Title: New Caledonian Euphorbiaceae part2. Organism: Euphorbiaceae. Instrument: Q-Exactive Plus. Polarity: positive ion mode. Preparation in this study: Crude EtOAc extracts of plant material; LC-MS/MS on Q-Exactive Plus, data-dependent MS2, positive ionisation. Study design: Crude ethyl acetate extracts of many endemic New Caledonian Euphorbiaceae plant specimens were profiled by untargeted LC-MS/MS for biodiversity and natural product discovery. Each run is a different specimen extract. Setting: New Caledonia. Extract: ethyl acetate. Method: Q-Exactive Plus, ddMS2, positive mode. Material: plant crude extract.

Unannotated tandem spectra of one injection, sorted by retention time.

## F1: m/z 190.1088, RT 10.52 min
66.0344 (15), 67.0296 (22), 68.0500 (10), 80.0500 (26), 81.0454 (11), 95.0606 (10), 95.0855 (8), 107.0606 (45), 108.0561 (21), 109.0763 (12), 110.0713 (15), 111.0797 (14), 121.0759 (7), 122.0715 (25), 124.0869 (11), 132.0552 (7), 133.1011 (9), 134.0709 (7), 136.0862 (8), 147.0664 (10), 148.0867 (72), 149.0819 (100), 150.0902 (47), 150.1018 (8), 163.0975 (27), 173.0820 (24), 174.1022 (7), 190.1079 (77)

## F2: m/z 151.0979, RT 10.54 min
56.0502 (3), 58.0659 (2), 59.0610 (2), 67.0296 (10), 68.0330 (5), 68.0501 (10), 69.0453 (9), 70.0657 (3), 81.0452 (3), 82.0656 (5), 83.0609 (8), 84.0561 (7), 93.0451 (3), 94.0655 (2), 95.0608 (5), 97.0765 (3), 107.0606 (3), 108.0559 (2), 109.0765 (15), 110.0716 (46), 111.0794 (86), 112.0828 (3), 122.0714 (4), 123.0917 (4), 124.0870 (15), 134.0712 (11), 135.0917 (5), 151.0977 (100)

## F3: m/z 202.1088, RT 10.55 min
64.0514 (4), 68.0501 (2), 79.0296 (5), 93.0452 (5), 95.0607 (3), 102.0918 (4), 114.9564 (4), 119.0606 (3), 120.0558 (18), 121.0639 (4), 134.0714 (5), 161.0822 (100), 162.0886 (6), 175.0978 (4), 179.0927 (5), 202.1086 (17)

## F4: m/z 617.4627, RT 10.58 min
65.9408 (1), 65.9444 (1), 67.0548 (1), 81.0701 (1), 107.0856 (1), 109.1012 (1), 119.0855 (1), 121.1006 (1), 263.1156 (1), 341.6907 (1), 617.4583 (100)

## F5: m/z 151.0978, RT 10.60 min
56.0501 (3), 58.0658 (2), 63.9916 (3), 67.0297 (14), 68.0330 (7), 68.0501 (10), 69.0453 (9), 70.0657 (3), 81.0452 (3), 82.0656 (5), 83.0609 (9), 84.0561 (8), 93.0451 (3), 95.0608 (4), 97.0765 (5), 107.0608 (4), 108.0561 (3), 109.0764 (15), 110.0715 (49), 111.0794 (84), 112.0828 (4), 122.0715 (4), 123.0917 (3), 124.0870 (18), 133.0760 (2), 134.0713 (12), 135.0917 (5), 151.0977 (100)

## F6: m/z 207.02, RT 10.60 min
83.0607 (2), 95.0607 (4), 110.0718 (4), 112.0874 (3), 115.9642 (100), 116.9727 (4), 124.0870 (2), 133.9745 (19), 137.0821 (19), 142.9749 (2), 148.0868 (3), 156.9908 (2), 161.0823 (4), 164.0930 (2), 165.0770 (4), 165.1136 (3), 179.0923 (4), 184.0014 (3), 189.1134 (2)

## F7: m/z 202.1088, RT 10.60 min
64.0492 (5), 67.0296 (2), 68.0500 (3), 79.0296 (6), 93.0450 (6), 95.0607 (3), 102.0917 (4), 107.0606 (2), 114.9565 (4), 119.0605 (3), 120.0558 (17), 121.0641 (4), 134.0713 (6), 161.0821 (100), 162.0875 (7), 175.0977 (5), 179.0924 (6), 202.1087 (19)

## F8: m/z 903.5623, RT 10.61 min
459.2166 (32), 460.2250 (100), 461.2298 (34), 473.2335 (25), 474.2378 (8), 487.2451 (9), 492.2521 (66), 493.2567 (15), 503.2461 (16), 505.2212 (30), 515.2434 (17), 519.2385 (58), 520.2443 (31), 531.2386 (15), 533.2532 (19), 546.2599 (7), 547.2727 (20), 548.2786 (10), 575.2660 (10), 591.2603 (9), 592.2618 (7), 593.2723 (14), 606.2856 (9), 635.2878 (17), 809.5341 (9), 825.5308 (67), 826.5352 (26), 885.5465 (8)

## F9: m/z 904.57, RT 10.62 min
459.2179 (26), 460.2250 (100), 461.2296 (57), 462.2367 (11), 473.2342 (20), 474.2361 (12), 492.2523 (55), 493.2547 (30), 503.2440 (9), 505.2205 (24), 506.2241 (13), 515.2443 (15), 519.2381 (47), 520.2434 (39), 521.2486 (13), 531.2416 (12), 533.2554 (21), 534.2576 (10), 547.2715 (21), 548.2758 (14), 575.2611 (10), 593.2753 (15), 606.2805 (11), 635.2871 (16), 636.2922 (12), 825.5321 (39), 826.5352 (43), 827.5398 (11)

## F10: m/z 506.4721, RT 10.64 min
57.0706 (4), 64.0123 (3), 89.0597 (1), 134.0960 (1), 311.2951 (1), 322.2526 (3), 323.2561 (1), 364.2989 (1), 378.3159 (1), 434.3777 (36), 435.3811 (21), 436.3860 (2), 506.4717 (100)

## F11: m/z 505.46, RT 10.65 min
57.0706 (6), 64.0231 (4), 311.2943 (2), 322.2527 (5), 433.3662 (3), 434.3777 (100), 435.3810 (26), 490.4394 (2)

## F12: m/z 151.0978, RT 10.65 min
56.0502 (3), 58.0658 (2), 59.0610 (2), 63.9902 (3), 67.0297 (10), 68.0330 (5), 68.0500 (10), 69.0453 (10), 70.0655 (3), 81.0452 (3), 82.0655 (5), 83.0608 (9), 84.0561 (9), 85.0766 (2), 93.0451 (3), 95.0607 (4), 97.0764 (4), 107.0608 (3), 109.0763 (17), 110.0716 (50), 111.0794 (84), 112.0827 (3), 122.0713 (4), 123.0915 (4), 124.0870 (17), 134.0713 (11), 135.0916 (4), 151.0976 (100)

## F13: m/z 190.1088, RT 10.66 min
66.0344 (17), 67.0297 (21), 80.0500 (31), 81.0452 (11), 83.0608 (7), 95.0607 (7), 95.0859 (10), 107.0607 (56), 108.0559 (21), 109.0764 (9), 110.0713 (14), 111.0793 (14), 121.0761 (7), 121.1017 (7), 122.0714 (24), 124.0871 (7), 132.0559 (6), 133.1015 (8), 134.0715 (6), 136.0870 (8), 147.0664 (9), 148.0868 (79), 149.0819 (100), 150.0902 (47), 150.1024 (7), 163.0975 (25), 173.0819 (24), 190.1079 (68)

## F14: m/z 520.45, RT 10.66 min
57.0706 (100), 65.9480 (2), 95.0859 (2), 212.1068 (5), 240.1382 (14), 296.2016 (3), 322.2155 (10), 322.2527 (15), 324.2318 (38), 325.2359 (7), 334.2532 (15), 336.2308 (13), 337.2339 (2), 338.2475 (31), 339.2509 (3), 352.2633 (60), 353.2654 (11), 376.3000 (7), 392.2963 (14), 407.3168 (8), 408.3256 (96), 409.3296 (21), 432.3604 (8), 446.3778 (8), 448.3543 (3), 450.3723 (81), 520.4501 (26)

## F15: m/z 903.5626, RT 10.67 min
459.2168 (26), 460.2254 (100), 461.2307 (36), 473.2331 (16), 474.2375 (7), 477.2267 (7), 492.2519 (65), 493.2542 (14), 503.2455 (9), 505.2212 (26), 515.2463 (14), 519.2391 (51), 520.2450 (26), 521.2465 (7), 531.2388 (15), 533.2545 (23), 546.2554 (6), 547.2711 (23), 548.2747 (11), 559.2333 (6), 575.2636 (13), 591.2584 (10), 593.2746 (13), 606.2796 (11), 635.2848 (24), 825.5314 (29), 826.5330 (14), 885.5446 (7)

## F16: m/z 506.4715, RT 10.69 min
57.0706 (3), 63.9781 (1), 63.9818 (2), 89.0597 (1), 134.0965 (1), 246.2208 (1), 306.2206 (1), 311.2940 (1), 322.2524 (3), 323.2574 (1), 364.2984 (1), 378.3147 (1), 434.3778 (28), 435.3813 (16), 436.3857 (2), 506.4719 (100)

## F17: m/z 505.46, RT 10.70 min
57.0706 (7), 64.0860 (6), 64.0898 (2), 311.2943 (7), 322.2528 (5), 433.3645 (5), 434.3778 (100), 435.3812 (27)

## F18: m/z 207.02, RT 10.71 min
95.0607 (3), 110.0715 (2), 112.0872 (3), 115.9643 (100), 116.9729 (3), 123.0917 (2), 124.0871 (2), 133.9746 (21), 137.0821 (14), 142.9750 (3), 148.0867 (4), 150.1030 (2), 161.0818 (3), 165.1136 (5), 179.0924 (3), 184.0015 (2), 189.1132 (2)

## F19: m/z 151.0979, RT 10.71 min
56.0502 (4), 63.9955 (5), 67.0297 (14), 68.0330 (8), 68.0501 (11), 69.0453 (9), 70.0657 (3), 81.0453 (3), 82.0656 (5), 83.0609 (9), 84.0561 (8), 85.0764 (2), 93.0453 (3), 94.0656 (2), 95.0608 (4), 97.0765 (5), 107.0604 (3), 109.0765 (15), 110.0716 (51), 110.0835 (7), 111.0794 (79), 112.0827 (3), 122.0714 (4), 123.0919 (3), 124.0871 (18), 134.0712 (13), 135.0917 (6), 151.0976 (100)

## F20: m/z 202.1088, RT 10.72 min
68.0501 (2), 79.0295 (5), 93.0451 (7), 95.0606 (4), 102.0915 (4), 107.0606 (2), 114.9563 (3), 119.0605 (2), 120.0558 (18), 121.0640 (4), 134.0713 (6), 135.0663 (2), 161.0821 (100), 162.0886 (7), 175.0974 (4), 179.0924 (5), 202.1085 (18)

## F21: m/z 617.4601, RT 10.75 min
65.9347 (1), 65.9417 (1), 65.9452 (1), 81.0704 (1), 97.1018 (1), 254.0264 (1), 508.8302 (1), 617.4590 (100)

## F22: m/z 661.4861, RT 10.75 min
79.0550 (1), 85.0765 (1), 95.0856 (1), 109.1011 (1), 169.8007 (1), 256.7966 (1), 408.8943 (1), 661.4850 (100)

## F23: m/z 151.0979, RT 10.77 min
56.0502 (3), 58.0657 (2), 59.0611 (2), 67.0297 (11), 68.0331 (5), 68.0501 (9), 69.0453 (8), 70.0656 (2), 81.0452 (2), 82.0656 (5), 83.0609 (8), 84.0561 (7), 85.0765 (2), 93.0452 (2), 94.0654 (2), 95.0607 (3), 97.0765 (4), 107.0606 (2), 109.0764 (14), 110.0716 (45), 111.0794 (80), 112.0825 (4), 122.0715 (4), 123.0916 (3), 124.0871 (18), 134.0712 (11), 135.0917 (5), 151.0977 (100)

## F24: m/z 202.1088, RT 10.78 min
64.0171 (5), 68.0500 (3), 79.0295 (6), 93.0450 (5), 95.0607 (3), 102.0916 (4), 114.9562 (4), 119.0605 (3), 120.0558 (18), 121.0640 (4), 134.0712 (6), 161.0821 (100), 162.0884 (7), 175.0975 (4), 179.0927 (5), 202.1086 (21)

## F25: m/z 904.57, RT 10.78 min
459.2168 (46), 460.2215 (30), 461.2277 (12), 473.2333 (84), 474.2363 (37), 487.2501 (38), 488.2537 (21), 492.2519 (8), 503.2438 (22), 504.2480 (16), 515.2438 (76), 516.2474 (44), 517.2516 (7), 519.2365 (10), 520.2437 (11), 531.2360 (12), 543.2396 (7), 547.2706 (29), 548.2739 (18), 575.2651 (100), 576.2682 (59), 577.2727 (9), 601.2800 (14), 602.2830 (12), 661.3007 (13), 662.3021 (9), 825.5294 (12), 826.5343 (17)

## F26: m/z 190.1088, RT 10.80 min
66.0344 (14), 67.0297 (24), 68.0498 (8), 80.0499 (29), 81.0451 (12), 83.0606 (8), 95.0604 (9), 107.0606 (54), 108.0555 (23), 108.0635 (7), 109.0764 (15), 110.0716 (15), 111.0795 (11), 121.0755 (8), 122.0714 (25), 123.0660 (8), 124.0872 (11), 133.1006 (8), 134.0706 (8), 136.0861 (7), 147.0657 (7), 148.0868 (92), 149.0819 (100), 150.0902 (47), 150.1018 (7), 163.0975 (27), 173.0820 (25), 190.1079 (72)

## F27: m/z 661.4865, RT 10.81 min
65.9379 (1), 65.9436 (1), 65.9467 (1), 72.9743 (1), 121.9807 (1), 459.2194 (1), 473.2365 (1), 487.2522 (1), 545.0320 (1), 575.2664 (1), 588.6443 (1), 661.4850 (100)

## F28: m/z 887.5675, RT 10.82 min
459.2160 (56), 460.2210 (24), 461.2318 (15), 473.2336 (42), 474.2337 (10), 487.2506 (19), 492.2499 (9), 503.2431 (14), 515.2437 (25), 516.2465 (9), 517.2554 (12), 519.2387 (16), 520.2419 (9), 531.2345 (11), 533.2547 (61), 534.2581 (16), 547.2740 (15), 575.2654 (47), 576.2650 (10), 592.2643 (12), 593.2758 (70), 594.2800 (16), 799.5535 (15), 809.5339 (22), 810.5361 (10), 827.5472 (100), 828.5504 (43), 887.5639 (76)

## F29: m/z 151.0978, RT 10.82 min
56.0501 (3), 58.0658 (3), 59.0610 (3), 64.0451 (2), 67.0297 (12), 68.0330 (5), 68.0500 (9), 69.0453 (10), 70.0657 (3), 81.0451 (3), 82.0656 (5), 83.0608 (8), 84.0560 (7), 93.0451 (3), 95.0607 (4), 97.0763 (4), 107.0607 (3), 109.0764 (16), 110.0715 (48), 111.0794 (82), 112.0827 (3), 122.0714 (4), 123.0916 (3), 124.0870 (18), 133.0761 (2), 134.0712 (12), 135.0917 (4), 151.0976 (100)

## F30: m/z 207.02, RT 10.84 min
95.0609 (5), 112.0871 (3), 115.9643 (100), 133.9747 (20), 137.0822 (16), 148.0868 (3), 156.9904 (2), 161.0822 (3), 165.0773 (3), 165.1136 (3), 179.0929 (4), 184.0016 (4)

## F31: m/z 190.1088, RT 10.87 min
66.0345 (19), 67.0297 (24), 68.0498 (8), 80.0500 (30), 81.0451 (13), 81.0702 (7), 83.0605 (10), 95.0607 (11), 107.0607 (58), 108.0563 (21), 109.0758 (10), 110.0717 (16), 111.0793 (13), 119.0854 (7), 122.0716 (26), 123.0662 (9), 124.0866 (10), 132.0553 (7), 133.1008 (8), 136.0860 (7), 147.0665 (11), 148.0869 (82), 149.0820 (100), 150.0903 (42), 163.0978 (27), 167.0055 (7), 173.0820 (22), 190.1081 (79)

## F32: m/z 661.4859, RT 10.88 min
65.9483 (1), 95.0859 (1), 109.1014 (1), 526.1735 (1), 661.4849 (100)

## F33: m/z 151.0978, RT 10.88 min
56.0502 (3), 58.0658 (2), 59.0611 (2), 67.0297 (10), 68.0330 (5), 68.0501 (9), 69.0453 (9), 70.0657 (2), 81.0452 (3), 82.0657 (5), 83.0609 (8), 84.0561 (7), 93.0451 (3), 94.0655 (3), 95.0608 (4), 97.0764 (4), 107.0605 (3), 109.0764 (15), 110.0716 (46), 111.0794 (88), 112.0827 (4), 122.0714 (3), 123.0917 (3), 124.0871 (16), 133.0758 (2), 134.0713 (11), 135.0918 (5), 151.0977 (100)

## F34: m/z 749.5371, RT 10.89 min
58.0659 (1), 69.0704 (1), 87.0917 (1), 95.0857 (2), 107.0857 (1), 141.1252 (1), 151.0759 (1), 157.0999 (1), 175.1475 (1), 206.2167 (1), 251.1847 (1), 255.2082 (1), 749.5311 (100)

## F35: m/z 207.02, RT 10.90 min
95.0609 (3), 110.0715 (2), 112.0872 (3), 115.9642 (100), 116.9719 (2), 133.9747 (19), 137.0821 (13), 142.9750 (2), 148.0869 (3), 165.1132 (3), 179.0924 (3), 184.0014 (3), 189.1133 (3)

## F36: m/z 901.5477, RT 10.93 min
69.0704 (5), 97.1016 (3), 471.2186 (3), 473.1887 (4), 489.2324 (2), 499.2130 (24), 500.2136 (6), 501.2366 (4), 516.2152 (3), 517.2239 (26), 518.2285 (9), 527.2090 (6), 529.2234 (23), 530.2278 (5), 535.2335 (6), 545.2182 (100), 546.2213 (25), 555.2026 (6), 556.2053 (3), 561.2126 (7), 562.2184 (6), 563.2271 (7), 564.2318 (3), 573.2127 (27), 574.2153 (6), 577.2448 (3), 605.2386 (13), 606.2419 (3)

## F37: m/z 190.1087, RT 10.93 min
66.0345 (12), 67.0296 (25), 68.0499 (6), 80.0500 (24), 81.0452 (8), 83.0610 (7), 95.0859 (6), 107.0606 (51), 108.0561 (20), 109.0766 (10), 110.0717 (17), 111.0795 (13), 121.0762 (7), 121.1013 (7), 122.0714 (23), 124.0872 (10), 132.0556 (5), 133.1011 (8), 134.0716 (6), 136.0870 (8), 147.0664 (8), 148.0868 (68), 149.0819 (100), 150.0898 (38), 150.1024 (9), 163.0976 (29), 173.0823 (16), 190.1078 (68)

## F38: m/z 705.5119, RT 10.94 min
65.9403 (1), 65.9457 (1), 65.9487 (1), 81.0704 (1), 92.9670 (1), 139.0028 (1), 263.2746 (1), 326.4058 (1), 407.7534 (1), 605.0240 (1), 705.5073 (100)

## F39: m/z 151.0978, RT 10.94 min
56.0502 (3), 58.0657 (2), 63.9438 (6), 67.0297 (10), 68.0331 (5), 68.0501 (9), 69.0453 (9), 70.0657 (3), 81.0452 (2), 82.0655 (5), 83.0609 (8), 84.0561 (8), 93.0450 (3), 94.0656 (3), 95.0607 (4), 97.0763 (4), 107.0608 (3), 109.0764 (14), 110.0716 (44), 110.0834 (6), 111.0794 (84), 112.0828 (3), 122.0716 (4), 123.0915 (3), 124.0871 (16), 134.0713 (12), 135.0916 (6), 151.0976 (100)

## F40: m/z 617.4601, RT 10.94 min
65.9421 (1), 65.9469 (1), 65.9499 (1), 69.0705 (1), 95.0861 (1), 95.9862 (1), 100.9129 (1), 112.0870 (1), 262.2514 (1), 332.9182 (1), 617.4589 (100)

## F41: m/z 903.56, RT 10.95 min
69.0704 (7), 83.0860 (5), 459.2159 (6), 460.2237 (10), 492.2558 (8), 499.2114 (15), 500.2166 (27), 501.2194 (8), 517.2225 (16), 518.2263 (23), 519.2343 (17), 520.2427 (5), 528.2102 (6), 529.2219 (13), 530.2260 (25), 531.2302 (10), 536.2358 (6), 545.2184 (54), 546.2213 (100), 547.2210 (29), 556.2043 (7), 563.2247 (6), 564.2296 (5), 573.2131 (14), 574.2164 (27), 575.2075 (8), 605.2375 (5), 606.2367 (11)

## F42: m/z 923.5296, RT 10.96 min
523.2067 (3), 525.2273 (2), 551.2056 (100), 552.2095 (22), 554.1932 (2), 569.2178 (6), 583.2296 (2), 585.2065 (5), 586.2170 (3), 595.1946 (20), 596.1941 (4), 601.2418 (6), 627.2228 (4), 645.2314 (8)

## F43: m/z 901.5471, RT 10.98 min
63.9864 (4), 69.0705 (6), 83.0861 (3), 97.1016 (3), 471.2176 (4), 473.1909 (5), 499.2124 (25), 500.2228 (5), 501.2344 (4), 516.2159 (3), 517.2230 (29), 518.2278 (10), 527.2083 (6), 529.2229 (24), 530.2257 (5), 535.2346 (6), 536.2407 (3), 545.2181 (100), 546.2211 (25), 555.2018 (8), 561.2132 (6), 562.2169 (5), 563.2281 (6), 564.2327 (3), 573.2130 (30), 574.2158 (7), 605.2386 (13), 606.2416 (4)

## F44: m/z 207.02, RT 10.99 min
95.0608 (4), 109.0764 (2), 112.0869 (3), 115.9643 (100), 116.9719 (3), 123.0916 (2), 124.0872 (3), 133.9747 (21), 137.0821 (16), 148.0869 (3), 150.1025 (2), 161.0822 (3), 164.0934 (3), 164.1185 (2), 165.1128 (4), 179.0924 (3), 184.0014 (3), 189.1131 (3)

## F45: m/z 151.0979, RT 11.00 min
56.0502 (3), 58.0658 (2), 59.0611 (2), 64.0677 (3), 67.0297 (9), 68.0331 (6), 68.0501 (9), 69.0453 (9), 81.0453 (3), 82.0656 (4), 83.0609 (9), 84.0561 (8), 85.0764 (3), 93.0452 (3), 94.0654 (3), 95.0607 (4), 97.0766 (4), 107.0605 (3), 109.0765 (15), 110.0716 (45), 111.0794 (84), 112.0828 (3), 122.0716 (3), 123.0919 (3), 124.0871 (17), 134.0713 (12), 135.0918 (5), 151.0977 (100)
